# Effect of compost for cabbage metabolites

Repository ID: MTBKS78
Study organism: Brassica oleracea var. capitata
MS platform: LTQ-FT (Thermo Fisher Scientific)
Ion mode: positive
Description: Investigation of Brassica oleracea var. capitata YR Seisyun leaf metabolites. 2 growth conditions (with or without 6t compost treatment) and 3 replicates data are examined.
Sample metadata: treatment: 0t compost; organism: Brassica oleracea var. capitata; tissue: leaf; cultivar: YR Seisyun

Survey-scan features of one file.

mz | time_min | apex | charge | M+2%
886.566 | 49.79 | 8.4e3 | - | -
747.469 | 49.82 | 2.4e4 | - | -
747.522 | 49.82 | 1.6e4 | - | -
818.561 | 49.82 | 1.6e4 | - | -
1107.674 | 49.82 | 1.3e4 | - | -
765.570 | 49.82 | 1.2e4 | - | -
266.232 | 49.82 | 1.1e4 | - | -
559.363 | 49.82 | 1.0e4 | - | -
235.185 | 49.82 | 1.0e4 | - | -
497.111 | 49.82 | 1.0e4 | - | -
767.540 | 49.84 | 2.7e4 | - | -
1219.778 | 49.84 | 2.4e4 | - | -
765.553 | 49.84 | 1.8e4 | - | -
235.165 | 49.84 | 1.8e4 | - | -
769.471 | 49.84 | 1.4e4 | - | -
335.258 | 49.84 | 1.2e4 | - | -
1101.764 | 49.84 | 1.1e4 | - | -
585.441 | 49.87 | 3.0e4 | 1 | -
778.547 | 49.87 | 2.6e4 | 1 | -
567.440 | 49.87 | 2.4e4 | - | -
585.472 | 49.87 | 2.1e4 | - | -
729.493 | 49.87 | 2.1e4 | 1 | -
748.492 | 49.87 | 1.4e4 | - | -
909.559 | 49.87 | 1.4e4 | - | -
382.255 | 49.87 | 1.4e4 | - | -
641.270 | 49.87 | 1.3e4 | - | -
831.573 | 49.87 | 1.2e4 | - | -
292.720 | 49.87 | 9.9e3 | - | -
595.473 | 49.87 | 8.8e3 | - | -
1495.004 | 49.90 | 3.5e4 | 1 | -
188.019 | 49.90 | 3.3e4 | - | -
1123.536 | 49.90 | 3.1e4 | 1 | 48
817.558 | 49.90 | 2.7e4 | - | -
785.460 | 49.90 | 2.4e4 | - | -
586.465 | 49.90 | 2.4e4 | - | -
764.464 | 49.90 | 1.4e4 | - | -
292.726 | 49.90 | 1.4e4 | - | -
1102.635 | 49.90 | 1.3e4 | - | -
726.299 | 49.90 | 9.3e3 | - | -
1139.732 | 49.90 | 8.9e3 | - | -
1083.687 | 49.93 | 4.8e4 | - | -
1019.750 | 49.93 | 2.1e4 | - | -
1133.742 | 49.93 | 2.0e4 | - | -
748.473 | 49.93 | 1.4e4 | - | -
1184.165 | 49.96 | 3.7e4 | - | -
189.018 | 49.96 | 2.0e4 | - | -
1041.780 | 49.96 | 2.0e4 | - | -
639.281 | 49.96 | 1.1e4 | - | -
1065.637 | 49.99 | 2.8e4 | - | -
1118.651 | 49.99 | 2.1e4 | 1 | -
382.266 | 49.99 | 1.2e4 | - | -
806.542 | 49.99 | 1.2e4 | - | -
556.173 | 49.99 | 1.0e4 | - | -
1093.844 | 49.99 | 8.6e3 | - | -
1132.740 | 50.02 | 3.0e4 | - | -
824.544 | 50.02 | 1.4e4 | - | -
1220.782 | 50.02 | 1.3e4 | - | -
747.537 | 50.02 | 1.3e4 | - | -
292.722 | 50.02 | 1.1e4 | - | -
747.489 | 50.05 | 2.0e4 | - | -
556.442 | 50.05 | 1.7e4 | - | -
377.046 | 50.05 | 1.3e4 | - | -
769.456 | 50.05 | 1.1e4 | - | -
311.994 | 50.05 | 1.1e4 | - | -
628.173 | 50.05 | 8.5e3 | - | -
382.029 | 50.07 | 3.7e4 | - | -
235.165 | 50.10 | 1.9e4 | - | -
1123.791 | 50.10 | 1.0e4 | - | -
1126.533 | 50.10 | 1.0e4 | - | -
1495.775 | 50.13 | 1.6e4 | - | -
359.753 | 50.13 | 1.5e4 | - | -
363.181 | 50.13 | 1.2e4 | - | -
309.997 | 50.16 | 2.8e4 | - | -
951.568 | 50.16 | 1.8e4 | - | -
780.538 | 50.19 | 3.0e4 | - | -
782.559 | 50.19 | 2.0e4 | - | -
539.630 | 50.19 | 1.3e4 | - | -
512.416 | 50.21 | 2.0e4 | - | -
495.114 | 50.24 | 3.8e4 | 1 | -
309.997 | 50.24 | 2.6e4 | - | -
235.165 | 50.24 | 2.0e4 | - | -
777.232 | 50.24 | 1.1e4 | - | -
378.018 | 50.27 | 1.6e4 | - | -
1220.782 | 50.27 | 1.4e4 | - | -
379.047 | 50.27 | 1.0e4 | - | -
611.168 | 50.27 | 9.7e3 | - | -
304.646 | 50.27 | 8.5e3 | - | -
780.515 | 50.30 | 3.1e4 | - | -
117.589 | 50.30 | 1.7e4 | - | -
1085.693 | 50.30 | 1.4e4 | - | -
189.019 | 50.30 | 1.2e4 | - | -
818.413 | 50.30 | 1.2e4 | - | -
811.401 | 50.30 | 1.1e4 | - | -
223.499 | 50.30 | 1.1e4 | - | -
628.180 | 50.30 | 9.9e3 | - | -
189.015 | 50.33 | 1.7e4 | - | -
1121.733 | 50.33 | 1.6e4 | - | -
537.149 | 50.33 | 1.3e4 | - | -
551.853 | 50.33 | 1.3e4 | - | -
561.851 | 50.33 | 1.1e4 | - | -
612.289 | 50.33 | 9.7e3 | - | -
734.530 | 50.33 | 8.6e3 | - | -
1134.749 | 50.33 | 8.4e3 | - | -
308.000 | 50.36 | 3.6e4 | - | -
551.351 | 50.36 | 1.1e4 | - | -
304.645 | 50.36 | 8.4e3 | - | -
366.288 | 50.39 | 1.3e4 | - | -
244.191 | 50.39 | 9.6e3 | - | -
223.493 | 50.39 | 9.3e3 | - | -
468.389 | 50.42 | 2.4e4 | - | -
726.344 | 50.42 | 2.1e4 | - | -
781.518 | 50.42 | 1.7e4 | - | -
1100.713 | 50.44 | 3.4e4 | - | -
781.541 | 50.44 | 1.7e4 | - | -
1139.730 | 50.44 | 8.3e3 | - | -
378.018 | 50.47 | 1.7e4 | - | -
366.784 | 50.47 | 1.6e4 | - | -
188.021 | 50.47 | 1.5e4 | - | -
380.039 | 50.50 | 2.5e4 | - | -
366.276 | 50.50 | 2.4e4 | 2 | -
570.509 | 50.50 | 1.7e4 | - | -
117.589 | 50.50 | 1.5e4 | - | -
1101.616 | 50.50 | 1.3e4 | 1 | -
610.273 | 50.50 | 1.3e4 | - | -
727.348 | 50.50 | 9.7e3 | - | -
1464.119 | 50.53 | 4.8e4 | 1 | 45
382.029 | 50.53 | 3.7e4 | - | -
366.272 | 50.53 | 3.6e4 | 2 | -
754.544 | 50.53 | 2.9e4 | - | -
366.282 | 50.56 | 4.0e4 | - | -
188.017 | 50.56 | 2.9e4 | - | -
639.281 | 50.56 | 1.7e4 | - | -
366.289 | 50.56 | 1.5e4 | - | -
1342.840 | 50.56 | 1.2e4 | - | -
1104.706 | 50.56 | 9.4e3 | - | -
1340.835 | 50.59 | 4.1e4 | - | -
1176.193 | 50.59 | 2.1e4 | 2 | -
244.192 | 50.59 | 9.0e3 | - | -
1177.197 | 50.62 | 1.8e4 | - | -
376.021 | 50.62 | 1.7e4 | - | -
1368.383 | 50.62 | 1.2e4 | - | -
308.000 | 50.65 | 4.0e4 | - | -
188.020 | 50.65 | 2.7e4 | - | -
733.596 | 50.65 | 1.8e4 | - | -
630.191 | 50.65 | 1.7e4 | - | -
780.574 | 50.65 | 1.3e4 | - | -
424.363 | 50.65 | 1.1e4 | - | -
1124.721 | 50.67 | 4.8e4 | - | -
1341.838 | 50.67 | 2.7e4 | - | -
735.571 | 50.67 | 1.3e4 | - | -
309.997 | 50.70 | 2.9e4 | - | -
970.608 | 50.70 | 1.4e4 | - | -
366.290 | 50.70 | 1.2e4 | - | -
628.170 | 50.70 | 1.0e4 | - | -
390.267 | 50.70 | 8.7e3 | - | -
189.015 | 50.73 | 2.1e4 | - | -
1140.698 | 50.73 | 9.5e3 | - | -
377.046 | 50.76 | 1.3e4 | - | -
494.120 | 50.76 | 9.0e3 | - | -
308.000 | 50.82 | 4.1e4 | - | -
235.165 | 50.82 | 1.8e4 | - | -
376.021 | 50.82 | 1.4e4 | - | -
266.232 | 50.82 | 1.4e4 | - | -
1093.843 | 50.82 | 9.9e3 | - | -
726.479 | 50.85 | 3.8e4 | 1 | -
188.020 | 50.85 | 3.4e4 | - | -
309.997 | 50.85 | 3.2e4 | - | -
1101.634 | 50.85 | 1.4e4 | - | -
497.111 | 50.85 | 1.3e4 | - | -
1118.763 | 50.85 | 1.3e4 | - | -
765.534 | 50.85 | 1.0e4 | - | -
189.018 | 50.88 | 2.0e4 | - | -
117.589 | 50.90 | 1.6e4 | - | -
731.435 | 50.90 | 1.4e4 | - | -
1286.168 | 50.90 | 1.2e4 | - | -
363.174 | 50.90 | 9.6e3 | - | -
930.615 | 50.93 | 2.0e4 | - | -
794.505 | 50.93 | 1.8e4 | - | -
1020.753 | 50.93 | 1.2e4 | - | -
810.437 | 50.93 | 1.2e4 | - | -
537.149 | 50.93 | 9.5e3 | - | -
280.263 | 50.96 | 2.3e4 | - | -
1316.742 | 50.96 | 2.0e4 | - | -
691.442 | 50.96 | 1.9e4 | - | -
751.536 | 50.96 | 1.1e4 | - | -
382.029 | 50.99 | 3.5e4 | - | -
589.483 | 50.99 | 2.9e4 | - | -
721.452 | 51.01 | 2.6e4 | - | -
1315.739 | 51.04 | 2.3e4 | - | -
1036.776 | 51.04 | 1.5e4 | - | -
1102.634 | 51.04 | 8.4e3 | - | -
773.518 | 51.07 | 2.0e4 | - | -
828.657 | 51.07 | 2.0e4 | - | -
811.400 | 51.07 | 1.9e4 | - | -
768.524 | 51.07 | 1.6e4 | - | -
1125.760 | 51.07 | 1.3e4 | - | -
702.536 | 51.07 | 1.3e4 | - | -
359.749 | 51.07 | 1.1e4 | - | -
188.019 | 51.09 | 3.5e4 | - | -
644.591 | 51.09 | 1.8e4 | - | -
